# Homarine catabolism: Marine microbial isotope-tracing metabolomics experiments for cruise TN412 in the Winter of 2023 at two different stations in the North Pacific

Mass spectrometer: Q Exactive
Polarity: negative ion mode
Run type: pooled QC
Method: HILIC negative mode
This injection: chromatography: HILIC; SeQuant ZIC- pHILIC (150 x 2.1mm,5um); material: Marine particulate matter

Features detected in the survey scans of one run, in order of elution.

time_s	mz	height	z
108	99.019	2.4e5	-
108	179.034	1.2e5	-
108	229.084	1.2e5	-
108	176.057	1.1e5	-
108	241.084	9.3e4	-
108	134.054	8.3e4	-
108	71.013	7.2e4	-
108	264.100	5.8e4	-
108	152.082	5.7e4	-
108	215.093	5.6e4	-
108	266.116	5.5e4	-
108	123.030	5.4e4	-
108	139.062	5.2e4	-
108	226.110	5.2e4	-
108	153.030	4.4e4	-
108	215.009	4.0e4	-
109	134.894	4.7e4	-
109	238.128	4.7e4	-
109	124.003	4.2e4	-
110	214.968	2.3e5	-
110	216.965	7.3e4	-
110	160.084	4.7e4	-
110	334.896	4.1e4	-
111	252.100	7.4e4	-
111	251.105	6.8e4	-
111	215.068	5.4e4	-
111	176.046	5.2e4	-
111	185.118	4.0e4	-
112	119.060	2.5e5	-
112	225.089	1.9e5	-
112	213.089	1.8e5	-
112	230.105	1.4e5	-
112	201.089	1.0e5	-
112	131.060	8.3e4	-
112	172.051	5.7e4	-
112	257.116	5.4e4	-
112	126.066	4.9e4	-
112	138.940	4.4e4	-
112	129.045	4.3e4	-
112	114.935	4.2e4	-
114	197.082	1.5e5	-
114	178.842	1.2e5	-
114	165.019	6.8e4	-
114	242.105	6.7e4	-
114	473.283	6.0e4	-
114	184.007	5.5e4	-
114	148.112	5.1e4	-
114	166.957	4.5e4	-
115	167.877	6.2e4	-
115	232.084	5.6e4	-
115	169.877	5.6e4	-
115	80.024	3.9e4	-
115	139.974	3.6e4	-
116	392.847	1.3e5	-
116	390.847	1.1e5	-
116	381.882	8.8e4	-
116	383.882	7.9e4	-
116	604.852	7.1e4	-
116	66.017	5.5e4	-
116	176.843	1.3e5	-
116	180.840	1.0e5	-
116	135.044	9.4e4	-
116	158.054	6.1e4	-
116	606.851	5.2e4	-
117	129.091	3.2e5	-
118	144.056	3.9e5	-
118	116.024	2.8e5	-
118	110.043	1.3e5	-
118	255.100	8.1e4	-
118	92.013	4.0e4	-
119	185.027	4.0e5	-
119	185.083	1.9e5	-
119	148.062	1.6e5	-
119	158.035	7.7e4	-
119	164.065	6.5e4	-
119	240.100	5.5e4	-
119	141.066	5.2e4	-
119	215.009	5.1e4	-
119	220.084	4.6e4	-
120	123.067	1.5e5	-
120	145.086	1.1e5	-
120	213.964	6.7e4	-
120	329.124	5.1e4	-
120	123.030	3.8e4	-
121	112.984	1.0e5	-
121	96.019	4.9e4	-
121	72.992	4.4e4	-
121	128.034	4.3e4	-
122	214.081	1.5e5	-
123	173.118	5.4e4	-
123	211.912	4.4e4	-
123	166.957	4.2e4	-
123	78.918	4.2e4	-
124	227.092	1.5e5	-
124	252.101	8.6e4	-
124	179.093	6.9e4	-
124	132.039	5.9e4	-
124	119.048	5.9e4	-
124	181.051	5.6e4	-
124	149.071	5.2e4	-
124	120.043	4.7e4	-
124	87.008	4.0e4	-
125	179.034	7.8e4	-
125	294.904	3.8e4	-
126	184.062	1.7e5	-
126	66.017	5.9e4	-
126	115.014	5.8e4	-
126	123.038	5.0e4	-
126	97.003	4.7e4	-
127	224.985	2.1e5	-
127	135.030	1.4e5	-
127	109.051	1.3e5	-
127	193.108	1.3e5	-
127	336.328	9.9e4	-
127	83.043	6.7e4	-
127	180.077	5.8e4	-
127	116.034	4.5e4	-
127	165.041	4.3e4	-
127	83.032	4.2e4	-
128	171.102	1.4e5	-
128	226.074	4.0e4	-
128	300.182	1.3e5	-
128	199.007	1.2e5	-
128	105.055	9.3e4	-
128	283.119	8.1e4	-
129	228.160	1.2e5	-
129	154.087	9.4e4	-
129	179.038	9.0e4	-
129	187.133	4.4e4	-
129	114.935	4.1e4	-
130	138.019	1.4e5	-
130	137.024	1.0e5	-
131	137.054	7.3e4	-
131	180.033	6.5e4	-
131	170.996	6.4e4	-
131	135.038	6.0e4	-
131	257.116	4.7e4	-
131	80.916	4.1e4	-
132	149.060	3.4e5	-
132	116.024	2.9e5	-
132	200.094	1.9e5	-
132	79.029	1.3e5	-
132	129.055	7.9e4	-
132	215.105	6.0e4	-
132	64.005	5.6e4	-
132	129.045	5.2e4	-
132	240.089	4.9e4	-
132	132.039	4.2e4	-
133	93.018	2.0e5	-
133	183.102	8.7e4	-
134	92.021	3.0e5	-
134	93.018	1.8e5	-
134	93.000	1.5e5	-
134	170.046	5.6e4	-
134	287.129	5.4e4	-
134	82.048	4.5e4	-
134	144.043	4.5e4	-
134	134.046	4.1e4	-
134	311.169	3.9e4	-
135	61.017	1.6e5	-
135	225.161	1.5e5	-
135	473.283	4.4e4	-
136	213.043	1.8e5	-
136	305.124	1.3e5	-
136	215.093	7.3e4	-
136	223.074	5.3e4	-
136	163.039	4.7e4	-
136	160.070	4.1e4	-
136	241.072	3.9e4	-
136	164.034	3.8e4	-
136	218.068	3.7e4	-
137	134.071	3.5e5	-
137	131.070	2.4e5	-
137	157.086	2.0e5	-
137	245.103	1.8e5	-
137	154.061	7.3e4	-
137	99.055	6.4e4	-
137	178.073	6.3e4	-
137	148.070	5.0e4	-
137	214.109	4.6e4	-
138	98.955	1.7e5	-
138	431.244	1.5e5	-
138	215.118	1.3e5	-
138	143.070	1.1e5	-
138	173.118	1.0e5	-
138	398.210	1.0e5	-
138	199.061	9.9e4	-
138	139.006	8.4e4	-
138	208.110	7.6e4	-
139	101.060	3.4e5	-
139	199.105	1.3e5	-
139	151.039	7.4e4	-
139	135.970	6.7e4	-
139	71.013	5.7e4	-
139	226.074	4.5e4	-
139	182.047	5.6e4	-
139	103.029	5.3e4	-
139	192.089	4.8e4	-
139	126.030	4.1e4	-
140	233.103	3.6e5	-
140	148.112	5.4e4	-
140	176.046	4.0e4	-
142	169.098	1.7e5	-
143	89.023	5.3e4	-
143	199.170	4.7e4	-
143	159.102	4.5e4	-
143	162.030	3.7e4	-
145	146.965	8.3e4	-
145	244.906	4.8e4	-
146	209.045	1.0e5	-
146	265.130	9.3e4	-
146	294.904	5.4e4	-
146	212.132	4.8e4	-
147	61.017	2.7e5	-
147	211.912	4.2e4	-
148	135.038	4.3e4	-
148	146.024	4.1e4	-
148	114.935	4.0e4	-
149	85.028	1.9e5	-
149	61.017	1.3e5	-
149	74.993	1.2e5	-
149	115.039	5.2e4	-
150	214.081	1.4e5	-
150	312.011	6.9e4	-
151	73.016	6.1e4	-
151	72.992	5.0e4	-
151	87.008	4.0e4	-
152	108.032	3.8e4	-
154	122.035	2.9e5	-
154	164.065	4.2e4	-
154	95.975	4.0e4	-
154	123.998	3.7e4	-
156	162.902	6.8e4	-
157	251.105	4.4e4	-
157	120.043	4.0e4	-
158	215.009	4.6e4	-
159	61.003	9.9e4	-
159	175.098	5.6e4	-
159	124.059	5.3e4	-
159	164.899	4.5e4	-
160	61.017	3.1e5	-
160	162.030	3.8e4	-
161	63.999	7.3e4	-
161	178.073	6.6e4	-
161	242.105	4.6e4	-
161	103.029	4.5e4	-
161	115.014	4.1e4	-
161	168.077	3.8e4	-
161	269.116	3.8e4	-
161	170.046	3.8e4	-
161	61.017	2.5e5	-
161	117.928	5.3e4	-
161	212.133	4.1e4	-
162	149.071	4.7e4	-
163	114.935	5.4e4	-
163	166.957	4.0e4	-
163	203.057	3.9e4	-
164	180.077	5.3e4	-
164	187.098	3.9e4	-
165	122.035	3.1e5	-
165	108.032	4.3e4	-
166	185.046	5.8e4	-
166	164.065	5.0e4	-
167	72.992	4.2e4	-
167	109.010	4.0e4	-
168	128.034	4.1e4	-
169	114.935	9.0e4	-
170	210.059	2.0e5	-
170	226.054	1.5e5	-
170	156.996	1.0e5	-
170	93.020	8.5e4	-
170	68.024	7.3e4	-
170	283.630	5.5e4	-
170	100.003	5.0e4	-
171	100.984	1.6e5	-
171	132.019	6.5e4	-
171	152.082	5.9e4	-
171	132.039	5.6e4	-
171	135.038	5.4e4	-
171	135.019	4.5e4	-
172	229.084	6.6e4	-
172	97.003	5.8e4	-
172	148.112	5.2e4	-
172	165.041	4.5e4	-
172	184.007	6.6e4	-
172	212.017	5.3e4	-
172	244.120	4.1e4	-
173	202.073	2.3e5	-
173	71.013	5.9e4	-
173	223.073	5.7e4	-
173	124.059	5.7e4	-
173	199.170	5.7e4	-
173	103.029	5.6e4	-
173	251.105	5.5e4	-
173	215.094	5.4e4	-
173	116.034	4.4e4	-
173	217.084	4.4e4	-
174	198.078	2.7e5	-
174	76.987	2.3e5	-
174	135.055	2.2e5	-
174	95.060	1.5e5	-
174	94.040	1.5e5	-
174	149.082	1.0e5	-
174	197.083	6.0e4	-
174	141.066	5.1e4	-
174	158.054	5.1e4	-
175	141.001	1.4e5	-
175	243.100	1.0e5	-
175	85.040	8.3e4	-
175	61.027	7.2e4	-
175	148.070	7.0e4	-
175	164.057	6.4e4	-
176	337.906	1.2e5	-
176	154.087	7.1e4	-
177	114.935	2.0e5	-
177	116.933	9.6e4	-
177	107.060	6.9e4	-
177	177.041	5.4e4	-
177	123.038	5.3e4	-
177	215.105	4.4e4	-
178	283.637	5.4e4	-
179	129.055	4.3e4	-
180	92.013	4.4e4	-
181	235.121	1.1e5	-
181	110.024	7.4e4	-
181	239.140	6.9e4	-
181	135.970	6.8e4	-
181	109.010	5.6e4	-
182	214.081	1.9e5	-
182	191.057	6.9e4	-
182	182.047	5.8e4	-
182	560.876	5.7e4	-
182	212.132	5.3e4	-
183	201.078	1.6e5	-
183	210.078	1.4e5	-
183	127.050	1.2e5	-
183	252.100	6.5e4	-
183	170.072	5.4e4	-
183	96.019	5.1e4	-
183	240.089	4.3e4	-
183	61.017	3.3e5	-
183	61.036	7.3e4	-
183	116.034	5.0e4	-
184	61.001	3.0e5	-
184	238.128	5.6e4	-
185	61.017	1.8e5	-
185	137.071	1.0e5	-
185	154.061	9.4e4	-
185	99.055	7.9e4	-
185	151.070	7.6e4	-
185	64.018	6.4e4	-
185	95.975	5.3e4	-
185	199.098	5.2e4	-
185	178.081	3.7e4	-
186	284.268	1.1e5	-
186	89.023	6.1e4	-
186	215.068	6.0e4	-
186	115.039	5.8e4	-
186	473.283	5.4e4	-
187	310.878	3.9e4	-
188	124.990	2.0e5	-
188	112.051	8.3e4	-
188	199.062	7.6e4	-
188	188.082	4.3e4	-
189	229.084	7.3e4	-
189	177.041	4.6e4	-
190	96.959	1.8e5	-
190	170.047	8.9e4	-
190	61.027	7.9e4	-
190	212.875	3.9e4	-
191	98.024	1.8e5	-
191	84.044	1.6e5	-
192	172.051	6.8e4	-
192	186.066	5.0e4	-
193	233.103	8.6e4	-
194	149.054	6.5e4	-
194	71.013	5.7e4	-
194	186.113	4.6e4	-
194	240.100	3.6e4	-
194	123.067	2.1e5	-
194	125.035	2.1e5	-
194	64.005	6.5e4	-
194	221.154	5.0e4	-
194	95.975	4.4e4	-
194	74.993	3.7e4	-
195	104.024	1.8e5	-
195	114.935	9.7e4	-
195	179.093	8.2e4	-
195	244.906	4.4e4	-
195	176.065	3.9e4	-
196	213.089	2.1e5	-
196	94.004	8.6e4	-
196	83.043	6.4e4	-
196	154.061	6.2e4	-
196	80.024	4.7e4	-
196	144.043	4.6e4	-
197	110.071	5.9e4	-
197	184.007	4.0e4	-
198	147.055	8.1e4	-
198	223.074	6.2e4	-
